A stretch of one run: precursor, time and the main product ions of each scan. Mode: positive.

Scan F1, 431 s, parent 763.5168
184.073 10
760.486 1
760.592 1
760.991 1
761.483 1
763.519 100

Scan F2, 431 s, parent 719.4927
184.073 1
719.493 100

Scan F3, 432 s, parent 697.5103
99.080 33
115.075 23
117.090 10
157.122 100
158.126 12
175.133 7
184.073 57
215.164 11
463.345 7
672.406 6
694.454 74
694.952 46
695.461 23
695.952 6

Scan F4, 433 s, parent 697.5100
99.080 32
115.075 25
117.092 11
157.122 100
158.125 11
175.133 5
184.073 51
215.163 8
439.344 7
672.411 6
694.449 50
694.951 33
695.449 23
695.948 7

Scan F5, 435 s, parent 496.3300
184.071 1
203.110 1
249.099 1
297.280 1
347.172 1
493.322 4
493.822 3
494.325 2
496.330 100

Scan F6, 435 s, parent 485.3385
115.076 19
117.090 100
145.100 19
175.133 59
184.073 50
233.173 35
255.157 35
331.206 48
332.212 23
389.250 41
390.251 23
445.270 63
447.287 40
482.313 27

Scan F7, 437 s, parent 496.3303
203.110 1
249.102 1
347.174 1
493.321 3
493.824 3
494.324 1
496.330 100

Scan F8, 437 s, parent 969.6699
270.315 1
969.670 100

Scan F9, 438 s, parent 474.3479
86.098 11
87.044 15
99.079 16
115.075 16
117.091 74
125.001 10
157.122 22
175.136 33
184.074 30
190.965 8
387.223 7
446.850 10
472.291 9
474.348 100

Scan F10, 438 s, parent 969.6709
270.315 1
969.671 100

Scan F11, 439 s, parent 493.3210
117.091 8
184.072 6
203.111 17
232.132 10
249.101 8
261.153 6
281.167 9
289.131 6
307.143 8
347.174 11
405.215 8
463.257 7
464.303 7
493.320 100

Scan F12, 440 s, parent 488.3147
117.091 12
175.133 6
233.173 3
273.164 3
313.199 8
331.207 9
371.240 5
389.250 16
390.252 3
429.283 4
447.292 13
448.297 4
485.307 5
488.315 100

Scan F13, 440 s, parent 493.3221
117.091 9
203.112 18
223.127 9
232.133 10
249.100 8
252.151 11
281.170 13
307.143 10
331.211 8
347.172 15
389.251 8
405.215 11
464.299 9
493.321 100

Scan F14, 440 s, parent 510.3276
104.107 4
125.001 2
184.073 7
226.114 1
251.078 1
255.137 1
277.091 1
448.238 1
489.305 1
507.321 2
507.818 4
508.326 3
508.375 3
510.328 100

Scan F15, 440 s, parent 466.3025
86.096 2
125.000 1
157.124 2
163.016 1
184.073 4
235.080 1
305.127 1
309.172 1
421.214 1
445.273 1
463.289 7
463.795 5
464.296 2
466.302 100

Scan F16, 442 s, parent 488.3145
117.091 10
175.131 8
255.159 5
313.199 10
331.209 13
371.241 6
389.251 22
390.253 5
429.283 4
445.279 3
447.293 17
448.293 5
485.301 4
488.316 100

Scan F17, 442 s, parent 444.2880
86.096 4
163.016 7
184.073 6
189.096 2
215.061 3
239.060 2
241.074 3
248.125 2
289.132 3
311.298 5
312.302 4
441.289 8
441.784 6
444.288 100

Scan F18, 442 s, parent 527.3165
184.073 49
209.069 19
249.100 29
289.131 22
307.142 27
311.296 25
347.172 25
475.295 32
475.794 20
496.330 48
504.314 100
504.814 59
505.318 19
525.332 48

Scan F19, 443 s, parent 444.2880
86.098 5
124.998 3
163.016 4
184.074 10
221.073 3
241.075 4
257.068 3
311.296 5
347.172 4
409.191 3
427.198 5
441.290 10
441.781 6
444.289 100

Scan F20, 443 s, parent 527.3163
184.073 69
209.067 19
249.101 31
289.129 26
307.143 20
311.294 25
475.292 21
475.795 20
496.329 30
496.831 19
504.313 100
504.816 46
524.335 17
525.331 53

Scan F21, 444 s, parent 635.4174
184.073 12
204.029 8
311.294 39
312.298 9
368.352 6
510.280 16
511.283 3
512.285 2
632.392 2
632.907 2
633.358 2
633.401 2
633.697 2
635.417 100

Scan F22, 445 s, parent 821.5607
184.072 4
818.531 2
819.031 1
819.532 1
821.561 100

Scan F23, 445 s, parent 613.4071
102.091 5
117.091 2
184.072 6
311.294 34
312.296 5
408.343 4
532.328 42
533.329 13
534.281 3
534.332 4
610.398 5
610.899 2
611.391 2
613.406 100

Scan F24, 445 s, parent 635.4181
142.936 2
184.073 13
204.027 3
311.294 29
312.296 5
341.301 2
368.352 5
510.285 10
511.288 3
613.870 1
632.407 2
633.370 4
633.701 5
635.417 100

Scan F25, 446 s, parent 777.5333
184.073 2
774.504 1
777.535 100

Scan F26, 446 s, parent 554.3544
117.053 1
174.075 1
184.073 2
194.089 2
223.109 2
252.128 1
281.150 1
311.291 1
525.353 3
525.856 2
551.342 1
551.681 1
552.011 1
554.354 100

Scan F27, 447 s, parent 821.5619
184.073 3
818.534 2
819.034 2
819.534 1
820.033 1
821.561 100

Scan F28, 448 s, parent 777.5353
184.073 1
777.536 100

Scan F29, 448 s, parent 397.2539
151.028 10
154.075 11
174.091 34
191.058 19
203.112 54
209.069 20
231.091 10
232.133 25
249.099 28
261.156 13
289.131 21
307.144 30
347.175 42
397.253 100

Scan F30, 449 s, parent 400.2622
174.092 40
191.058 38
203.112 100
209.068 30
232.131 23
249.101 57
289.132 31
307.142 38
347.174 33
348.177 23
397.254 36
397.756 89
398.250 81
400.262 77

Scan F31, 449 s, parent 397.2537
133.018 9
151.029 9
154.076 11
174.091 41
191.059 25
203.112 74
209.070 25
231.091 15
232.133 25
249.102 46
289.132 33
307.142 24
347.175 36
397.254 100

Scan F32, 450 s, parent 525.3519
117.091 1
184.074 2
311.294 1
341.304 1
522.345 3
522.845 2
523.345 1
525.353 100

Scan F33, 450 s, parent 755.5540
99.081 24
101.097 4
115.075 18
117.091 13
157.123 100
158.125 12
175.133 6
184.073 50
215.166 9
751.522 6
752.507 48
752.996 40
753.503 21
753.998 6

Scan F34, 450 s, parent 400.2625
174.090 36
191.059 33
203.112 49
209.070 30
232.134 21
249.100 34
289.133 32
307.142 34
347.176 31
357.233 17
397.253 37
397.757 100
398.250 52
400.263 99

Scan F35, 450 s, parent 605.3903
115.077 1
157.121 1
184.072 2
311.296 2
341.305 2
569.378 1
569.880 1
602.382 3
602.881 1
603.372 1
603.418 1
603.676 1
603.887 1
605.390 100

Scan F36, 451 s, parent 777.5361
777.536 100

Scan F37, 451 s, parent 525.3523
522.343 3
522.847 2
523.347 1
525.353 100

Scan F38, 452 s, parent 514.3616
117.091 80
175.132 39
255.155 20
311.295 58
312.298 100
313.199 40
313.302 29
331.208 31
371.240 18
389.252 27
429.284 20
438.355 63
487.327 18
505.334 27

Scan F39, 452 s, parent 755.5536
99.081 25
115.075 18
117.091 11
157.122 100
158.125 11
175.133 8
184.073 61
215.165 12
233.174 4
751.519 7
752.499 78
752.995 58
753.500 27
753.998 10

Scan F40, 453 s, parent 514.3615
117.091 100
175.132 63
255.157 22
273.169 21
311.294 59
312.299 77
313.200 50
371.240 47
389.254 67
429.286 20
438.354 26
447.295 57
487.326 24
505.332 37

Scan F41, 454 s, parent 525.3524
522.344 2
522.844 2
523.346 1
525.353 100

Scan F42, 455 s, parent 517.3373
117.091 14
175.133 4
255.156 3
313.199 7
331.208 7
371.241 6
389.251 16
390.257 4
429.284 4
438.358 10
447.293 14
448.296 4
505.335 8
517.337 100

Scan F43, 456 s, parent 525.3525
203.111 1
522.344 2
522.846 2
523.345 1
525.353 100

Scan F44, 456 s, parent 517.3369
117.091 12
175.132 7
313.198 9
331.209 9
371.240 7
389.251 19
390.255 5
438.358 9
447.294 21
448.296 6
505.335 12
506.338 5
514.329 5
517.337 100

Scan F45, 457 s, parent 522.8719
117.091 80
174.091 44
203.112 91
232.134 49
249.099 48
252.150 46
261.153 50
281.169 69
307.141 46
347.175 100
389.255 60
405.216 81
447.293 55
493.322 51

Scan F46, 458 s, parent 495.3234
184.074 4
212.061 1
230.069 1
285.173 1
303.186 4
305.127 1
311.292 1
445.278 2
474.299 1
492.317 2
492.821 2
492.981 2
493.318 3
495.324 100

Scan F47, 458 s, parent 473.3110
86.099 1
181.023 1
184.075 4
249.101 1
251.077 1
259.088 2
277.097 4
394.329 2
452.288 1
452.785 1
470.308 3
470.800 2
471.314 3
473.311 100

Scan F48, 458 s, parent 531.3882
171.103 1
184.074 1
311.295 1
495.315 1
495.824 1
496.333 1
528.651 1
531.388 100

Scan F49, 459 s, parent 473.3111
124.999 1
163.016 1
184.073 2
190.966 2
259.085 3
277.100 4
335.188 2
394.334 2
452.281 2
452.785 2
470.301 4
470.802 3
471.310 2
473.311 100

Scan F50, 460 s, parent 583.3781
117.054 1
117.091 1
184.072 1
194.088 1
223.110 1
252.130 1
281.153 1
478.327 1
554.375 3
554.874 2
583.377 100

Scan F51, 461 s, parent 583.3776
117.056 1
117.092 1
174.074 1
184.072 1
194.086 1
223.111 2
252.133 1
281.152 1
554.378 3
554.874 2
555.379 1
581.379 1
581.877 1
583.378 100

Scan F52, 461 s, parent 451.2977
85.029 9
144.097 2
163.018 1
167.081 2
184.073 3
191.059 1
196.103 2
249.105 1
430.272 1
448.288 5
448.792 3
448.959 1
449.294 3
451.299 100

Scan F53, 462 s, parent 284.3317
282.274 9
284.332 100

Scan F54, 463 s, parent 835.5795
184.074 3
835.580 100

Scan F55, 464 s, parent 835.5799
184.074 2
835.580 100

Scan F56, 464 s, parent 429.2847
174.091 3
191.060 3
203.112 11
209.070 5
232.133 5
249.103 5
289.133 4
307.143 3
347.173 6
405.214 4
426.275 10
426.778 14
427.283 4
429.285 100

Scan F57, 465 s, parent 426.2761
174.092 16
184.073 9
191.056 9
203.112 36
209.070 8
231.089 9
232.133 20
249.101 18
261.154 11
289.133 16
307.145 19
347.174 20
405.216 16
426.276 100

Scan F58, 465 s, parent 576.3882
117.055 2
157.122 2
175.133 1
184.075 2
252.130 1
281.152 1
487.328 1
515.309 1
573.033 1
573.372 3
573.678 1
573.886 2
574.385 1
576.389 100

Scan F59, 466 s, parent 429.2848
174.091 3
191.059 4
203.112 8
209.070 4
232.133 5
249.103 6
289.133 4
307.143 5
347.174 4
405.219 4
426.277 11
426.778 14
427.279 4
429.284 100

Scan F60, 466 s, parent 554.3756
184.073 1
551.366 2
551.868 1
552.372 1
552.685 1
554.375 100

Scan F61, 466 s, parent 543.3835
117.091 100
118.096 13
175.134 50
233.175 21
255.152 14
313.200 33
331.210 16
371.242 22
389.250 33
429.285 19
447.296 24
505.338 23
506.361 13
541.339 13

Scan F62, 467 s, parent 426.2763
174.090 18
184.074 9
191.059 11
203.112 43
209.071 11
231.092 8
232.135 18
249.104 24
261.153 10
289.133 15
307.143 20
347.175 29
405.220 16
426.276 100

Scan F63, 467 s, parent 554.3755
184.074 1
551.367 2
551.870 1
552.368 1
552.682 1
554.376 100

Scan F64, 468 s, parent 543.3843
117.092 100
175.134 60
233.175 27
311.191 41
313.200 45
329.201 37
331.210 29
337.205 25
371.241 33
389.253 55
429.283 28
447.296 43
505.338 38
506.356 23

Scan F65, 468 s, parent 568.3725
117.092 1
157.123 1
184.072 1
429.283 1
478.338 1
547.351 1
547.851 1
565.361 2
565.862 1
566.368 1
568.373 100

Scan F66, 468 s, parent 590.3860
157.123 1
184.074 1
311.194 2
329.200 1
554.376 18
554.879 10
555.378 4
569.363 1
569.858 1
587.376 2
588.005 2
588.335 2
588.668 3
590.386 100

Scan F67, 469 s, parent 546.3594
117.092 11
175.134 7
255.156 3
311.190 4
313.200 7
329.200 4
331.210 5
371.243 5
389.253 11
429.289 4
447.295 10
505.336 6
543.350 4
546.361 100

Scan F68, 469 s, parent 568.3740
117.091 1
157.124 1
184.077 1
371.251 1
429.284 1
478.335 1
547.349 2
547.854 1
565.363 3
565.688 1
565.866 2
566.373 1
566.865 1
568.374 100

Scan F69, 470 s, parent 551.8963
117.091 96
175.133 100
184.074 59
203.112 79
249.101 64
252.151 54
313.201 65
343.195 82
361.207 56
389.251 95
405.220 63
447.295 93
502.330 56
505.340 79

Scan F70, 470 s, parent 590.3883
184.075 3
311.188 2
329.205 1
554.377 26
554.878 13
555.379 5
555.888 1
587.375 3
587.875 2
588.003 3
588.335 2
588.671 3
588.876 1
590.386 100

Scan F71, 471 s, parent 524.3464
184.074 2
311.297 2
339.224 2
474.303 3
474.801 1
478.334 1
503.325 2
503.827 1
521.339 3
521.659 1
521.840 2
521.987 1
522.339 1
524.347 100

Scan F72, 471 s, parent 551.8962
117.092 100
175.133 61
203.113 71
232.135 36
313.199 40
331.211 69
343.194 47
347.179 37
389.254 82
405.220 37
447.296 89
502.336 51
505.336 44
532.330 38

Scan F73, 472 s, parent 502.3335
157.123 1
184.074 1
216.980 1
258.044 1
264.269 1
363.264 1
371.265 1
372.272 2
481.315 2
481.818 1
499.327 2
499.830 2
500.329 1
502.334 100

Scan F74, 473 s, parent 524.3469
184.074 2
311.291 1
339.223 1
474.299 2
474.800 1
478.329 1
503.325 1
503.821 1
521.333 4
521.668 1
521.845 2
522.331 1
522.599 1
524.347 100

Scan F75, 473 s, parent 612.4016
117.056 1
184.074 1
194.092 1
223.110 1
583.397 3
583.899 2
584.402 1
592.389 1
610.400 1
610.900 1
612.402 100

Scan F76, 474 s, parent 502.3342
136.055 1
184.075 1
264.271 1
305.161 1
362.766 1
371.267 1
371.769 1
481.313 2
481.810 1
482.310 1
499.329 2
499.827 1
500.337 1
502.334 100

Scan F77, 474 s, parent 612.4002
117.056 1
194.090 1
223.113 1
281.155 1
583.399 2
583.901 2
584.404 1
612.401 100

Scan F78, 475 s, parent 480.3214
184.074 3
249.105 1
251.084 1
277.100 1
289.137 1
307.153 1
309.117 1
341.314 1
459.297 1
477.205 1
477.306 6
477.810 2
478.319 2
480.321 100

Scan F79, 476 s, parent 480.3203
81.071 1
86.097 1
133.087 1
157.122 1
184.074 3
371.262 1
371.770 1
459.298 1
459.803 1
477.308 2
477.819 2
477.971 1
478.325 1
480.321 100

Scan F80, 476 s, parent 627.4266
117.091 1
133.087 1
157.123 1
177.114 1
184.075 1
567.345 1
623.898 5
623.981 1
624.038 6
624.398 4
624.894 1
625.044 1
625.384 3
627.425 100

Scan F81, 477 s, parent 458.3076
125.000 1
163.022 1
184.074 2
203.110 2
232.131 1
261.134 1
331.221 2
347.177 2
371.266 1
405.219 1
437.286 1
455.300 6
455.804 2
458.308 100

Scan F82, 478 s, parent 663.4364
157.123 1
184.074 5
371.266 2
380.270 1
627.429 1
627.926 1
660.086 1
660.137 1
660.423 2
660.765 1
661.392 2
661.455 1
661.724 2
663.437 100

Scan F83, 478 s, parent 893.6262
184.074 1
893.626 100

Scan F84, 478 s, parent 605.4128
104.107 1
117.055 1
157.122 1
184.075 6
325.213 3
337.206 1
341.200 1
466.293 1
506.362 1
601.722 1
602.047 2
602.386 2
603.405 1
605.413 100

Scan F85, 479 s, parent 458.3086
203.113 2
232.134 1
249.102 1
307.147 1
319.200 1
337.209 4
347.177 2
405.222 2
437.291 1
437.786 1
455.304 6
455.802 4
456.302 1
458.309 100

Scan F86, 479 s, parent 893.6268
893.627 100

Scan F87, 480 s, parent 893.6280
893.629 100

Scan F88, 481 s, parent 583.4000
337.207 1
580.392 1
580.893 1
581.392 1
583.400 100

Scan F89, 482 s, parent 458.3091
203.114 2
232.134 1
249.103 1
261.156 1
289.136 1
307.147 1
347.180 1
405.221 1
437.284 1
437.788 1
455.300 5
455.802 4
456.306 1
458.309 100

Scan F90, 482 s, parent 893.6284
893.629 100

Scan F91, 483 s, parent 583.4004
580.391 1
580.894 1
583.400 100

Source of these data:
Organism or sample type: Mus musculus
Instrument: impact
Preparation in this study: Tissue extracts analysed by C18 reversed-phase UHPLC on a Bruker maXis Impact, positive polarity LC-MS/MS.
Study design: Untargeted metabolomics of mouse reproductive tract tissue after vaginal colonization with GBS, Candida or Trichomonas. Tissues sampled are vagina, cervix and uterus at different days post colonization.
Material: vagina
Treatment: Candida colonization
Method: C18 RP-UHPLC positive maXis Impact
